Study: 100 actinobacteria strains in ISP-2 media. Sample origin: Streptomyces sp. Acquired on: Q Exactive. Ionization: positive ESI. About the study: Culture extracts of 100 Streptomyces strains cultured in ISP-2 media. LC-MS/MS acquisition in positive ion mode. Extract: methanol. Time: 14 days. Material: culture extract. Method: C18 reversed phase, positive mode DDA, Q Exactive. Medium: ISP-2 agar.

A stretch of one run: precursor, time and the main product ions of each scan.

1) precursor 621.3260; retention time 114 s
116.0708 / 36; 126.0551 / 70; 129.1023 / 31; 167.1180 / 20; 187.1079 / 25; 195.1130 / 101; 213.0875 / 15; 213.1235 / 585; 214.1271 / 30; 215.1027 / 23; 310.1402 / 28; 310.1763 / 397; 311.1796 / 39; 312.1542 / 20; 322.1766 / 12; 377.1823 / 10; 381.2139 / 17; 407.2292 / 1000; 408.2324 / 122; 409.2086 / 21

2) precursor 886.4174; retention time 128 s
195.1127 / 76; 197.1284 / 17; 199.0713 / 20; 213.0869 / 22; 213.1238 / 17; 216.0979 / 18; 217.0820 / 25; 227.1027 / 68; 243.1339 / 19; 244.1290 / 19; 278.1139 / 24; 296.1244 / 50; 296.1604 / 44; 324.1554 / 319; 325.1585 / 20; 329.1823 / 22; 340.1860 / 38; 393.1770 / 35; 409.2445 / 96; 437.2396 / 182; 438.2437 / 17; 454.2301 / 30; 455.2504 / 26; 522.2194 / 77; 534.2566 / 51; 551.2823 / 81; 552.2625 / 36; 569.2943 / 43; 573.2874 / 78; 608.3417 / 49; 635.3036 / 55; 652.3284 / 36; 653.3144 / 110; 654.3178 / 19; 670.3406 / 1000; 671.3440 / 116

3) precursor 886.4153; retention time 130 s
129.1022 / 26; 195.1129 / 77; 213.0871 / 31; 216.0978 / 26; 226.1185 / 23; 227.1027 / 89; 243.1340 / 35; 244.1291 / 38; 245.1133 / 85; 296.1238 / 58; 296.1599 / 63; 302.1347 / 73; 324.1555 / 314; 329.1820 / 26; 340.1866 / 45; 341.1097 / 25; 393.1775 / 34; 408.1880 / 25; 409.2451 / 82; 426.1975 / 55; 437.2396 / 210; 454.1927 / 39; 454.2299 / 45; 472.2037 / 37; 494.2235 / 26; 522.2201 / 65; 534.2560 / 46; 551.2830 / 98; 569.2933 / 47; 573.2877 / 56; 608.3390 / 49; 635.3033 / 38; 652.3298 / 34; 653.3134 / 138; 670.3408 / 1000; 671.3433 / 143

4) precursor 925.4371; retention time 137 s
124.0260 / 9; 185.1331 / 10; 215.1389 / 12; 229.1545 / 12; 231.0983 / 11; 263.1396 / 12; 283.1399 / 15; 284.1248 / 15; 356.1464 / 14; 368.1595 / 9; 371.9886 / 10; 377.1455 / 11; 397.1844 / 14; 414.2338 / 22; 415.1943 / 30; 440.2250 / 20; 489.2340 / 10; 495.1836 / 29; 512.2097 / 163; 512.2440 / 14; 513.2156 / 13; 592.2380 / 18; 685.3636 / 13; 743.3447 / 11; 775.6251 / 12; 794.3442 / 21; 795.3267 / 36; 798.6827 / 13; 810.4703 / 12; 812.3527 / 69; 907.4261 / 18; 908.4162 / 19; 925.4371 / 1000

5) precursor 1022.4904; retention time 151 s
103.9703 / 6; 112.0869 / 7; 135.8612 / 6; 177.0760 / 8; 191.1374 / 7; 217.1185 / 6; 263.1390 / 7; 279.7581 / 6; 283.1403 / 21; 306.2130 / 6; 378.2141 / 14; 397.1833 / 20; 415.1941 / 27; 440.2249 / 24; 448.9767 / 7; 461.1603 / 8; 495.1849 / 16; 512.2099 / 142; 513.2132 / 12; 576.2402 / 8; 663.2745 / 15; 676.9500 / 7; 782.4179 / 12; 794.3422 / 22; 828.7805 / 9; 879.4326 / 26; 879.5230 / 7; 890.4012 / 16; 891.4055 / 9; 907.4270 / 43; 925.4371 / 70; 926.4383 / 12; 1005.4686 / 11; 1022.4898 / 1000

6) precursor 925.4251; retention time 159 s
102.0550 / 21; 129.0659 / 20; 129.1023 / 24; 155.0816 / 69; 186.0873 / 41; 197.1287 / 45; 213.1234 / 26; 225.1237 / 63; 239.1501 / 30; 240.0980 / 136; 240.1342 / 19; 257.1610 / 31; 258.1085 / 88; 285.1559 / 33; 288.1191 / 340; 297.1194 / 28; 298.1035 / 135; 315.1300 / 115; 326.1710 / 14; 351.1672 / 17; 354.1658 / 103; 369.1766 / 15; 371.1922 / 42; 464.2134 / 62; 476.2143 / 22; 482.2249 / 213; 483.2270 / 34; 511.2529 / 15; 521.2347 / 49; 522.2158 / 51; 539.2461 / 1000; 540.2489 / 110; 592.3072 / 26; 593.2941 / 25; 610.3199 / 20; 712.3438 / 15

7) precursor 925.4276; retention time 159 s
102.0550 / 27; 110.0712 / 16; 129.1022 / 27; 155.0815 / 85; 186.0875 / 49; 197.1286 / 48; 212.1033 / 18; 213.1233 / 30; 225.1236 / 66; 229.1544 / 20; 239.1500 / 25; 240.0979 / 128; 240.1344 / 20; 257.1606 / 41; 258.1086 / 103; 285.1557 / 33; 288.1191 / 313; 289.1221 / 20; 297.1195 / 27; 298.1037 / 132; 315.1299 / 101; 326.1704 / 16; 354.1657 / 86; 365.1815 / 17; 371.1927 / 38; 454.2308 / 20; 464.2152 / 55; 482.2247 / 194; 511.2506 / 26; 521.2358 / 51; 522.2177 / 48; 539.2461 / 1000; 540.2493 / 131; 592.3116 / 16; 593.2933 / 22; 610.3196 / 26

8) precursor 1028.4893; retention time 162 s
129.1022 / 364; 186.1237 / 346; 187.0711 / 186; 211.1078 / 45; 240.1346 / 43; 244.0928 / 242; 268.1291 / 158; 297.1558 / 101; 301.1149 / 71; 315.1668 / 56; 325.1507 / 294; 426.1980 / 81; 444.2086 / 82; 454.1929 / 216; 465.2096 / 35; 493.2036 / 90; 511.2145 / 182; 518.2822 / 101; 557.2948 / 41; 575.3037 / 249; 621.2997 / 141; 630.2734 / 37; 639.3100 / 56; 740.3581 / 52; 750.3413 / 246; 751.3455 / 48; 761.3678 / 34; 768.3525 / 384; 769.3534 / 81; 869.3975 / 43; 879.3838 / 47; 897.3950 / 295; 898.3984 / 59; 915.4051 / 43; 1010.4777 / 123; 1028.4889 / 1000

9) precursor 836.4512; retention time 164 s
129.1022 / 395; 181.0972 / 16; 183.1489 / 16; 199.1077 / 14; 209.0919 / 23; 226.1184 / 33; 228.1706 / 185; 229.1549 / 62; 244.1291 / 21; 270.1083 / 14; 301.1504 / 42; 325.1868 / 42; 343.1984 / 12; 398.2039 / 18; 400.2191 / 14; 418.2451 / 17; 436.2554 / 63; 453.2802 / 27; 454.2637 / 31; 511.2874 / 59; 529.2980 / 131; 530.3011 / 19; 533.2717 / 143; 534.2756 / 14; 551.2820 / 409; 552.2847 / 37; 590.2931 / 43; 608.3038 / 149; 609.3088 / 18; 628.3657 / 30; 705.3581 / 24; 723.3684 / 25; 790.4445 / 15; 818.4411 / 156; 819.4431 / 26; 836.4507 / 1000

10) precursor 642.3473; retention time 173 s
116.0706 / 39; 127.0866 / 110; 129.1022 / 58; 155.0815 / 219; 157.0972 / 35; 167.0817 / 44; 183.1493 / 123; 185.0920 / 94; 198.0872 / 46; 211.1441 / 84; 213.0871 / 84; 229.1548 / 1000; 230.1585 / 114; 244.0927 / 92; 255.1333 / 37; 282.1091 / 42; 286.1761 / 392; 298.1763 / 36; 300.1191 / 128; 311.1710 / 88; 316.1865 / 63; 326.1709 / 69; 329.1822 / 42; 339.1659 / 73; 385.2075 / 51; 386.2040 / 64; 395.1932 / 44; 396.1877 / 119; 413.2034 / 172; 414.2054 / 78; 510.2573 / 39; 528.2667 / 65; 529.2701 / 46; 623.3386 / 39; 624.3380 / 47; 642.3529 / 120

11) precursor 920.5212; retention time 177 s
183.1492 / 271; 211.1441 / 265; 229.1547 / 84; 263.1388 / 147; 264.1704 / 71; 283.1402 / 513; 297.1561 / 87; 339.2028 / 1000; 340.2060 / 86; 351.2024 / 83; 368.2297 / 107; 379.1973 / 165; 380.1929 / 110; 396.2242 / 464; 407.1931 / 68; 424.2920 / 77; 452.2867 / 328; 453.2456 / 151; 465.2834 / 128; 476.2505 / 263; 493.2767 / 289; 525.3026 / 166; 561.3381 / 105; 578.3666 / 175; 589.3333 / 135; 604.3107 / 168; 606.3615 / 267; 621.3354 / 251; 623.3876 / 278; 689.3982 / 91; 700.3657 / 93; 706.4265 / 112; 717.3932 / 339; 734.4194 / 744; 735.4210 / 153; 920.5195 / 128

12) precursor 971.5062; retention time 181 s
115.0865 / 46; 116.0704 / 35; 129.1022 / 57; 132.1018 / 55; 141.1021 / 88; 143.0817 / 115; 169.0974 / 201; 183.1492 / 38; 201.0867 / 33; 211.1439 / 72; 213.0871 / 66; 215.1397 / 46; 240.1342 / 286; 247.1286 / 46; 268.1652 / 78; 272.1245 / 43; 284.1238 / 106; 302.1344 / 66; 318.1658 / 40; 328.1498 / 34; 339.2029 / 56; 340.1867 / 34; 355.1613 / 624; 373.1714 / 119; 389.2029 / 48; 397.2075 / 88; 423.2234 / 70; 439.2932 / 34; 440.2514 / 104; 441.2337 / 42; 458.2614 / 65; 468.2458 / 243; 486.2562 / 1000; 487.2585 / 66; 594.2911 / 32; 599.3398 / 55

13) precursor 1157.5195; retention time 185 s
125.0708 / 48; 169.0970 / 64; 185.0919 / 29; 213.0869 / 37; 256.1441 / 148; 266.1131 / 35; 283.1400 / 114; 284.1237 / 82; 284.1393 / 309; 341.1616 / 119; 346.1353 / 28; 364.1465 / 32; 368.2301 / 49; 380.1558 / 49; 381.1404 / 52; 396.2238 / 132; 398.1673 / 270; 399.1677 / 36; 410.1822 / 47; 428.1936 / 111; 466.2290 / 51; 483.2558 / 62; 494.2252 / 51; 497.2139 / 67; 511.2510 / 299; 515.2249 / 81; 550.2258 / 73; 608.3038 / 28; 611.2568 / 62; 612.2427 / 31; 629.2657 / 53; 630.2515 / 172; 647.2238 / 38; 647.2788 / 1000; 648.2798 / 107; 760.3597 / 77

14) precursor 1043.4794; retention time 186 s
125.0710 / 74; 141.1023 / 38; 159.0917 / 39; 169.0972 / 62; 186.0874 / 34; 213.0870 / 65; 228.1344 / 62; 256.1444 / 241; 266.1135 / 73; 283.1402 / 197; 284.1243 / 128; 284.1390 / 577; 285.1423 / 35; 341.1610 / 185; 353.1458 / 37; 368.2289 / 66; 380.1563 / 42; 381.1404 / 91; 396.2243 / 212; 397.2266 / 35; 398.1671 / 541; 399.1696 / 51; 410.1830 / 73; 418.1721 / 36; 428.1929 / 164; 436.1828 / 90; 466.2288 / 95; 483.2563 / 133; 494.2240 / 114; 497.2142 / 49; 511.2513 / 495; 512.2540 / 52; 515.2251 / 139; 533.2355 / 1000; 534.2385 / 137; 646.3198 / 111

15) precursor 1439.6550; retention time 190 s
159.9560 / 36; 163.1438 / 31; 307.7815 / 36; 401.2466 / 37; 454.1851 / 35; 512.2094 / 195; 533.2353 / 107; 559.6851 / 41; 581.4413 / 37; 775.5753 / 41; 785.8068 / 40; 879.4290 / 70; 907.4177 / 47; 945.9475 / 46; 1059.6434 / 47; 1377.6641 / 49; 1421.6302 / 45; 1439.6554 / 1000

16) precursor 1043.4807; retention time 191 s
125.0707 / 57; 141.1024 / 56; 169.0968 / 103; 213.1236 / 45; 245.1133 / 149; 256.1441 / 119; 283.1403 / 136; 284.1248 / 99; 284.1395 / 425; 341.1608 / 136; 368.2289 / 71; 380.1570 / 63; 381.1402 / 87; 386.1640 / 45; 396.2239 / 152; 398.1676 / 518; 410.1827 / 71; 428.1925 / 170; 436.1824 / 69; 473.2965 / 47; 483.2552 / 107; 494.2243 / 131; 497.2121 / 54; 502.7316 / 45; 511.2517 / 337; 515.2233 / 90; 532.1555 / 44; 533.1941 / 57; 533.2355 / 1000; 534.2419 / 53; 646.3200 / 90; 681.3214 / 54; 819.1147 / 45; 831.2689 / 45; 879.2994 / 46; 893.0604 / 46

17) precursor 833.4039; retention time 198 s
115.0867 / 44; 116.0707 / 40; 120.0808 / 147; 141.1021 / 143; 169.0974 / 226; 187.1079 / 52; 213.1237 / 32; 215.1026 / 52; 217.0974 / 81; 284.1242 / 1000; 285.1274 / 55; 301.1508 / 40; 320.1242 / 240; 341.1461 / 62; 346.1400 / 40; 355.1977 / 401; 383.1926 / 503; 384.1956 / 36; 399.1511 / 146; 431.1910 / 30; 456.1725 / 46; 470.2028 / 53; 488.2144 / 182; 496.2768 / 36; 498.2207 / 78; 502.2664 / 43; 514.2871 / 205; 530.2606 / 42; 534.2206 / 34; 555.2413 / 49; 557.2360 / 175; 585.2309 / 155; 603.2412 / 233; 684.3000 / 36; 702.3099 / 281; 703.3113 / 44

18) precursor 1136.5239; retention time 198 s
155.0815 / 163; 186.1239 / 70; 201.1234 / 151; 256.1290 / 44; 284.1242 / 803; 300.1549 / 48; 301.1507 / 52; 312.1554 / 153; 330.1662 / 43; 369.2134 / 285; 397.2083 / 852; 398.2108 / 55; 428.1429 / 44; 429.2353 / 96; 449.2028 / 55; 468.2816 / 180; 478.2648 / 93; 480.2091 / 67; 496.2767 / 429; 511.2495 / 53; 527.2104 / 50; 542.3192 / 106; 548.2716 / 46; 579.3162 / 41; 582.3235 / 50; 593.2911 / 75; 610.3209 / 156; 625.3199 / 187; 640.2970 / 42; 666.3446 / 53; 694.3436 / 105; 709.3886 / 106; 807.4219 / 61; 825.4352 / 1000; 826.4385 / 196; 923.4101 / 207

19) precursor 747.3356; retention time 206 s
110.0713 / 20; 116.0705 / 24; 120.0808 / 37; 127.0866 / 16; 129.1022 / 231; 130.0861 / 40; 147.1127 / 112; 155.0814 / 34; 201.1232 / 18; 209.1285 / 28; 211.1436 / 30; 217.1338 / 35; 226.1550 / 221; 227.1388 / 21; 227.1589 / 16; 229.1189 / 16; 229.1545 / 121; 230.1577 / 17; 232.0641 / 36; 244.1143 / 16; 244.1656 / 1000; 245.1685 / 61; 286.7453 / 16; 308.1769 / 18; 329.1167 / 47; 347.0130 / 16; 357.1111 / 310; 358.1145 / 51; 362.9295 / 20; 391.2328 / 30; 428.2144 / 78; 476.1834 / 22; 488.2867 / 58; 504.1779 / 38; 665.7876 / 20; 747.3359 / 512

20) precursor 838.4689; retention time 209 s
127.0866 / 60; 155.0816 / 105; 169.1336 / 506; 197.1284 / 91; 215.1391 / 938; 216.1425 / 26; 226.1549 / 14; 229.1547 / 35; 253.1545 / 21; 254.1500 / 26; 268.1651 / 21; 272.1606 / 250; 310.2124 / 84; 311.2162 / 15; 338.1347 / 270; 339.1378 / 21; 339.2392 / 54; 367.2340 / 151; 385.2448 / 224; 391.1970 / 62; 409.1801 / 16; 409.2084 / 588; 410.2112 / 39; 419.1927 / 67; 437.2032 / 1000; 438.2071 / 87; 504.2812 / 15; 522.2927 / 53; 532.2766 / 28; 550.2869 / 215; 551.2879 / 24; 579.3137 / 17; 581.3661 / 185; 582.3698 / 18; 607.3086 / 154; 608.3119 / 28

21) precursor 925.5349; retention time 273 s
115.0865 / 14; 238.2164 / 43; 256.1292 / 12; 285.1193 / 15; 301.2485 / 98; 302.2525 / 14; 303.1296 / 18; 358.2701 / 117; 382.1715 / 19; 435.1999 / 15; 437.3130 / 25; 453.2093 / 71; 454.2133 / 11; 455.3227 / 1000; 456.3260 / 103; 471.2202 / 21; 526.3609 / 27; 607.2830 / 10; 623.4127 / 131; 624.4150 / 18; 907.5228 / 14; 925.5336 / 13

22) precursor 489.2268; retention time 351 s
103.0542 / 20; 105.0699 / 1000; 106.0733 / 35; 111.0442 / 26; 111.0805 / 11; 113.0598 / 14; 119.0492 / 130; 121.0647 / 14; 123.0416 / 10; 123.0804 / 22; 249.1119 / 49; 314.1286 / 11; 337.0234 / 87; 393.0863 / 339; 449.1490 / 14

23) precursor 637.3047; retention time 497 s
147.1167 / 11; 239.0467 / 17; 337.0235 / 81; 393.0861 / 115; 469.1177 / 119; 470.1217 / 12; 525.1801 / 709; 526.1833 / 94; 581.2429 / 1000; 582.2461 / 167; 637.3055 / 67

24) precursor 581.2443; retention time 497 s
109.1011 / 17; 113.0596 / 17; 115.0755 / 21; 123.0414 / 36; 123.0804 / 53; 143.9548 / 16; 147.1167 / 36; 159.1170 / 16; 173.0679 / 16; 181.0836 / 20; 207.1660 / 14; 211.2374 / 15; 223.0938 / 14; 237.1099 / 20; 239.0465 / 41; 243.0195 / 15; 267.1213 / 25; 277.0421 / 16; 277.1422 / 22; 316.7291 / 16; 337.0237 / 254; 338.0275 / 17; 378.0499 / 15; 393.0862 / 221; 394.0895 / 23; 413.0551 / 35; 430.2061 / 15; 469.1180 / 347; 470.1218 / 34; 525.1800 / 1000; 526.1837 / 139; 581.2430 / 594

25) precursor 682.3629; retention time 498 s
123.0417 / 12; 123.0804 / 24; 337.0237 / 18; 393.0863 / 19; 469.1176 / 22; 525.1802 / 242; 526.1847 / 46; 527.1859 / 44; 528.1888 / 69; 529.1901 / 10; 552.3315 / 17; 581.2428 / 1000; 582.2460 / 189; 583.2491 / 94; 584.2518 / 176; 585.2526 / 52; 637.3055 / 390; 638.3092 / 75; 640.3141 / 28

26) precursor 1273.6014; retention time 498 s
337.0238 / 23; 393.0861 / 34; 469.1177 / 30; 525.1802 / 343; 526.1835 / 23; 581.2430 / 1000; 582.2460 / 74; 637.3055 / 285; 638.3085 / 28

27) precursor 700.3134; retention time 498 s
659.2874 / 1000; 660.2905 / 198; 700.3140 / 167

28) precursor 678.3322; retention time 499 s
337.0235 / 29; 393.0862 / 41; 469.1179 / 49; 525.1801 / 432; 526.1833 / 60; 537.4876 / 56; 581.2430 / 1000; 582.2462 / 172; 637.3055 / 176; 638.3090 / 33

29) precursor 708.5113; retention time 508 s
109.0648 / 17; 109.1010 / 22; 119.0489 / 21; 123.0416 / 52; 123.0802 / 52; 125.0594 / 13; 139.0754 / 15; 163.0754 / 107; 219.9990 / 14; 291.2320 / 14; 357.1505 / 15; 357.8709 / 15; 383.1397 / 21; 439.2034 / 93; 495.2656 / 764; 495.3020 / 27; 496.2702 / 104; 551.3282 / 1000; 552.3317 / 215; 567.4977 / 32; 607.3907 / 607; 608.3944 / 144; 663.4541 / 152; 664.4565 / 42
